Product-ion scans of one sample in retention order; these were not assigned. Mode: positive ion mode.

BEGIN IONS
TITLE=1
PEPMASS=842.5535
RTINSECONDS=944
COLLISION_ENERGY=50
819.3758 100
655.3573 94
654.3679 89
749.4367 80
END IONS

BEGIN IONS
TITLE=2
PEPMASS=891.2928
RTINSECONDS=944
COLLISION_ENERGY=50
767.4365 100
654.3561 93
553.3094 51
768.4454 50
637.3349 45
655.3619 43
866.5202 42
820.4787 42
554.2954 39
467.1888 34
524.2475 33
400.1631 32
538.2241 31
497.2122 30
END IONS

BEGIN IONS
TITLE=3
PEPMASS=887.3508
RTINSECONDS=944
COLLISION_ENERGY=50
110.0715 100
129.1024 59
120.0807 45
752.8038 29
294.7193 28
312.6833 26
END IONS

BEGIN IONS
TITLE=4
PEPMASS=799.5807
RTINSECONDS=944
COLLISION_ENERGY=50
654.3661 100
767.4426 89
655.3565 72
772.4111 61
END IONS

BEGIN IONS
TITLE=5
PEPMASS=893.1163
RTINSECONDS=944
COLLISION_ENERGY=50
767.4428 100
439.2494 77
654.3589 74
553.3066 69
441.2660 63
504.2778 53
720.3906 52
657.3657 51
483.6572 47
END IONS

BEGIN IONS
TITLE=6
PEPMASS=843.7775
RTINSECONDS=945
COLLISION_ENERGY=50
767.4419 100
654.3608 92
553.3124 46
772.4178 43
END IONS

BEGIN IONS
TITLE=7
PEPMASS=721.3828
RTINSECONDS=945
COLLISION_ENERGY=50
470.9463 100
654.3521 99
626.1655 98
556.7988 97
410.5437 97
572.8204 96
538.2248 95
404.5965 94
597.7643 92
461.5485 89
403.1009 87
404.8206 85
553.7881 84
444.6090 83
END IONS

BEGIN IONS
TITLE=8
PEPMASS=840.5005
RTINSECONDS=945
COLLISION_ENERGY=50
767.4365 100
654.3611 67
772.4228 56
524.2504 33
553.3044 30
768.4432 28
637.3287 27
749.4492 27
772.9266 26
476.2588 26
775.4411 24
423.1967 23
750.4323 23
820.4695 23
END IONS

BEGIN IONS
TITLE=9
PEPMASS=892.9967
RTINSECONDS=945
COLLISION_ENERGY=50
767.4441 100
654.3643 86
813.4294 59
869.7445 57
768.4454 57
END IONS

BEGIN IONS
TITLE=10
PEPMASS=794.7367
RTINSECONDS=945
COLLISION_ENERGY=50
84.0806 100
611.0460 83
110.0710 81
85.6983 55
255.4218 52
END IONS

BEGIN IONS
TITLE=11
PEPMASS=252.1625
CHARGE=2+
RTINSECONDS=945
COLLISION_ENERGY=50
84.0806 100
100.0760 24
117.1026 18
375.2261 12
58.0652 11
100.5918 10
228.4354 10
354.4652 9
228.4078 9
84.0446 9
220.6481 8
61.4137 8
123.7019 8
END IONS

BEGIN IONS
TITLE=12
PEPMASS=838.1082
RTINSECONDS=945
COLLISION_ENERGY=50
110.0715 100
120.0804 37
410.7362 34
163.0896 30
END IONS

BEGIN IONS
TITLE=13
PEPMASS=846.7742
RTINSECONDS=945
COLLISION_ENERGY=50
767.4411 100
484.1952 69
END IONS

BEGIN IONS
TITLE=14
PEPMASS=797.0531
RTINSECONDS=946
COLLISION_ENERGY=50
654.3571 100
767.4417 83
768.4437 48
553.3107 46
637.3323 40
467.1850 34
554.2829 32
749.4362 31
538.2265 31
693.3908 30
655.3547 29
772.4272 27
524.2488 26
750.4318 24
END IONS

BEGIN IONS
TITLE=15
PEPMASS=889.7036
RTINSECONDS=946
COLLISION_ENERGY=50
1157.3529 100
954.6193 81
1105.8826 73
889.3015 73
1054.5992 73
3438.3462 66
1700.1970 55
END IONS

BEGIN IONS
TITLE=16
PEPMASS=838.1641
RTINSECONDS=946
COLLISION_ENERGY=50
110.0716 100
120.0809 38
208.0564 36
265.1720 34
101.0175 31
END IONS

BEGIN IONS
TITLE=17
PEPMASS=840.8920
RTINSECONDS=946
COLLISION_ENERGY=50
767.4399 100
654.3566 97
553.3118 57
749.4446 48
768.4470 44
772.4271 41
637.3326 40
467.1891 40
655.3626 37
820.4836 33
441.1945 32
593.3375 31
479.2685 30
772.9291 30
END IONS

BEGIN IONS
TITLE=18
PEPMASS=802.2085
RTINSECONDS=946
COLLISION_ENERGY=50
5490.5952 100
5892.2495 88
1245.6860 84
3367.8472 82
1297.8169 72
850.5237 68
END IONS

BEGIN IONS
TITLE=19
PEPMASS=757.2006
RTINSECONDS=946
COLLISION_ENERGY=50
654.3598 100
553.3098 51
467.1862 49
538.2284 48
636.8419 44
637.3348 43
655.3508 36
607.3472 33
610.3085 32
658.3623 31
END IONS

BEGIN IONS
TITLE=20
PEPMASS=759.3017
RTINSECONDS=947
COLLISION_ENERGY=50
742.3788 100
END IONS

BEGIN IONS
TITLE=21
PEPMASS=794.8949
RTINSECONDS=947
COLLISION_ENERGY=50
670.8881 100
623.1788 98
536.7507 84
END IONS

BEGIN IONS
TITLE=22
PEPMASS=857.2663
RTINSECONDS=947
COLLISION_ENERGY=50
854.5140 100
789.9726 98
END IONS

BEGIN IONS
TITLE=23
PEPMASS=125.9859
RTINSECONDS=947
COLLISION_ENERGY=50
108.0444 100
84.9596 57
82.5315 49
59.7137 47
122.5659 43
56.5928 42
END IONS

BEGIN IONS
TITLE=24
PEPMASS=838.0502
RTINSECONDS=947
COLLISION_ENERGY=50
110.0712 100
129.1024 64
120.0800 39
768.8491 29
END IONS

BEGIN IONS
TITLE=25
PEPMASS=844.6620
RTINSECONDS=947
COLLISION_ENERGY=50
767.4568 100
554.2709 99
820.4912 81
END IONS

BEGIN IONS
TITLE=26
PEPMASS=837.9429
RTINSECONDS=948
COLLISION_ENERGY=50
110.0715 100
120.0814 34
296.9514 29
155.1310 28
98.8614 24
91.9870 24
END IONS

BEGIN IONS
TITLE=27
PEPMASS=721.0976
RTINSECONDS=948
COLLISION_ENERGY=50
654.3564 100
END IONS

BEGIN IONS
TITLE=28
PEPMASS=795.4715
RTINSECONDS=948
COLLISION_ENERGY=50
110.0713 100
84.0809 53
129.1019 50
86.0963 34
END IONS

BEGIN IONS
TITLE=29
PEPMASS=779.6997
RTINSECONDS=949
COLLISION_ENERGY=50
483.9908 100
END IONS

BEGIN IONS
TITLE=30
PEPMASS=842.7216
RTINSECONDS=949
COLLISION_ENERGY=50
840.4410 100
654.3568 85
747.4016 49
671.3414 46
401.1740 44
END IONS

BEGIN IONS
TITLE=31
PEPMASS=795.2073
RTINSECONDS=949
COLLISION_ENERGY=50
110.0713 100
84.0806 58
86.0964 57
213.8369 41
343.0869 38
535.3388 36
END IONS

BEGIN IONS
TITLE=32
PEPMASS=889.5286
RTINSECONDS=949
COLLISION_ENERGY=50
767.4464 100
771.9789 80
END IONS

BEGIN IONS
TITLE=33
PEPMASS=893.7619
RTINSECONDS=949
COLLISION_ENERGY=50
767.4495 100
654.3519 66
655.3637 58
597.3184 52
553.3132 50
637.3287 44
648.8943 42
END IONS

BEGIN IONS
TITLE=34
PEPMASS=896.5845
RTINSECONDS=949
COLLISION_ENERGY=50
654.3619 100
767.4474 88
857.4459 85
593.3343 69
END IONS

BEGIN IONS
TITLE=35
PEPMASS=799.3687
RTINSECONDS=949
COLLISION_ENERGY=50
767.4402 100
654.3579 79
655.3641 64
524.2547 52
789.4495 45
768.4441 39
END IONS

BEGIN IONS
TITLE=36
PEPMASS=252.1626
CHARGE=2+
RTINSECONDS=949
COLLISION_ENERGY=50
84.0807 100
117.1021 33
100.0757 32
169.0973 13
375.2258 13
58.0651 12
60.0809 11
84.0445 9
129.1022 8
228.1703 7
82.0651 7
56.0495 7
85.0646 6
183.1502 5
END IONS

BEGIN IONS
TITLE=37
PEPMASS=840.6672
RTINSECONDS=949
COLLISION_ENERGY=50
654.3550 100
767.4455 83
553.3102 57
820.4838 52
655.3625 49
835.4381 45
637.3291 38
467.1864 37
538.2294 36
749.4468 34
821.4437 29
838.6086 29
524.2510 29
476.2650 27
END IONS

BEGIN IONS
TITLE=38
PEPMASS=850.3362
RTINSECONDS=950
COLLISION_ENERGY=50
654.3589 100
848.0055 80
END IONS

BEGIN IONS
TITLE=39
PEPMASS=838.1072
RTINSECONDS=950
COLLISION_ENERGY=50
110.0716 100
228.4352 37
187.3275 30
94.2046 28
END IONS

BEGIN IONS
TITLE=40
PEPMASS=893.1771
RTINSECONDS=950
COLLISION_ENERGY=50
767.4401 100
654.3629 91
553.3087 87
524.2537 81
412.2239 76
891.3614 73
820.4713 66
563.5892 65
636.8535 56
END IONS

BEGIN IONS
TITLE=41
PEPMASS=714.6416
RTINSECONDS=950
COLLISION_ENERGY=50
84.0808 100
86.0964 88
129.1023 61
84.0441 59
110.0708 33
598.8428 31
507.9955 30
528.9872 30
END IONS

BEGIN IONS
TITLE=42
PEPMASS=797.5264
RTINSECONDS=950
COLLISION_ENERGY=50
767.4467 100
654.3562 87
553.3109 52
768.4464 44
655.3631 42
749.4457 36
524.2496 34
772.9291 33
621.3544 29
656.3640 29
467.1857 28
538.2233 28
608.3476 27
527.8044 27
END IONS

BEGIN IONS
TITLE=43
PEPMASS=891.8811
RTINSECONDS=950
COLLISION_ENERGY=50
654.3562 100
820.4767 61
484.2912 46
636.3335 46
606.3425 43
767.4495 43
747.4091 41
END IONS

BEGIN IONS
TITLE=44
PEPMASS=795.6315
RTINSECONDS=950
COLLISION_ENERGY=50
110.0713 100
84.0807 63
86.0963 47
129.1029 28
439.2432 27
120.0808 26
END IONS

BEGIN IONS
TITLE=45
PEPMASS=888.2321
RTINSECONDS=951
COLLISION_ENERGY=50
815.6786 100
517.9361 88
462.3761 85
454.2064 85
468.5580 82
523.9544 81
411.1602 79
695.9224 79
656.3622 78
835.7621 78
499.7886 75
779.3137 75
639.3889 75
801.7039 75
END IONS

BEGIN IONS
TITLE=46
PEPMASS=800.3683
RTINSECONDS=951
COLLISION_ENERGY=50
426.8227 100
END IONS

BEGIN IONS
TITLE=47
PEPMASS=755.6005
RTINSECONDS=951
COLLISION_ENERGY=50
84.0807 100
566.8160 95
232.2289 87
250.0155 84
END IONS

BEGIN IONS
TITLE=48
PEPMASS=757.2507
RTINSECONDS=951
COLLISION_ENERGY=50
654.3551 100
467.1844 38
553.3148 34
538.2242 33
637.3161 31
497.2143 30
749.4274 29
664.3494 28
693.3799 27
524.2508 26
727.4029 26
400.1613 25
620.8522 24
621.3491 24
END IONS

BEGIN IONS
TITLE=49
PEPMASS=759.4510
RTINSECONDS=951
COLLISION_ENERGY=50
747.7312 100
757.5081 94
571.3200 92
589.9277 80
434.1536 74
END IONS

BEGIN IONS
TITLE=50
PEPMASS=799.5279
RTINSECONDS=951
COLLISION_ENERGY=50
654.3607 100
767.4442 77
768.4267 57
599.3129 54
612.8516 47
492.2459 46
593.3322 46
END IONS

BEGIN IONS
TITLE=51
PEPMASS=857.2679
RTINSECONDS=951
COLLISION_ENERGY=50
854.0049 100
689.8748 86
789.9767 86
617.8690 67
END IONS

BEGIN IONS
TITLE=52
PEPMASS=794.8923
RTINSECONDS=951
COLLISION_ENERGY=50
110.0712 100
544.3794 100
487.4922 87
153.0007 84
END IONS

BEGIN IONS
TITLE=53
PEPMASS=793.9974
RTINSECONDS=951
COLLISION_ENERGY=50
110.0714 100
84.0807 59
228.4338 38
476.6331 38
420.2939 35
434.5549 28
END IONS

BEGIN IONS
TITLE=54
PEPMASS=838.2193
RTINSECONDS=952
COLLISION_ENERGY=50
110.0715 100
129.1024 37
228.4220 29
END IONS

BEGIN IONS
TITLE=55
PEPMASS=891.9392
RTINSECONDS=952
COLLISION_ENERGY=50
654.3594 100
767.4364 74
828.4551 60
866.5194 54
768.4498 52
773.4187 45
END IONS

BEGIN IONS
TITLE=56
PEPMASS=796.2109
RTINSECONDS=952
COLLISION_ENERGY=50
767.4487 100
407.1425 93
END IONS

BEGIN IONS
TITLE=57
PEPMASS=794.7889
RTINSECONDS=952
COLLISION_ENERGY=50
110.0715 100
86.0963 67
93.9537 48
332.7603 44
END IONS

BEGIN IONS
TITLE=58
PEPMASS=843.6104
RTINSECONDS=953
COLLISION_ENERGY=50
654.3576 100
767.4349 57
841.4495 51
553.3189 44
638.3531 35
772.4332 35
555.2759 34
607.3644 30
536.3057 28
END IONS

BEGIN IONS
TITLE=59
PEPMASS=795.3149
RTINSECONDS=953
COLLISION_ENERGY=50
110.0713 100
84.0807 53
120.0806 50
94.0778 39
114.1252 35
106.1372 35
156.1657 33
204.1581 31
END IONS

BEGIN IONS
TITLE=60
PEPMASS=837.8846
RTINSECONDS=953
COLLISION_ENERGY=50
110.0713 100
129.1031 31
345.8232 27
247.1046 26
248.8954 25
END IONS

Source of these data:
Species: Homo sapiens (uninfected)
Acquired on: Thermo Orbitrap Exploris 240
Health: uninfected
Dose: 41 µM
Time: 8 h
Material: red blood cells
Sample: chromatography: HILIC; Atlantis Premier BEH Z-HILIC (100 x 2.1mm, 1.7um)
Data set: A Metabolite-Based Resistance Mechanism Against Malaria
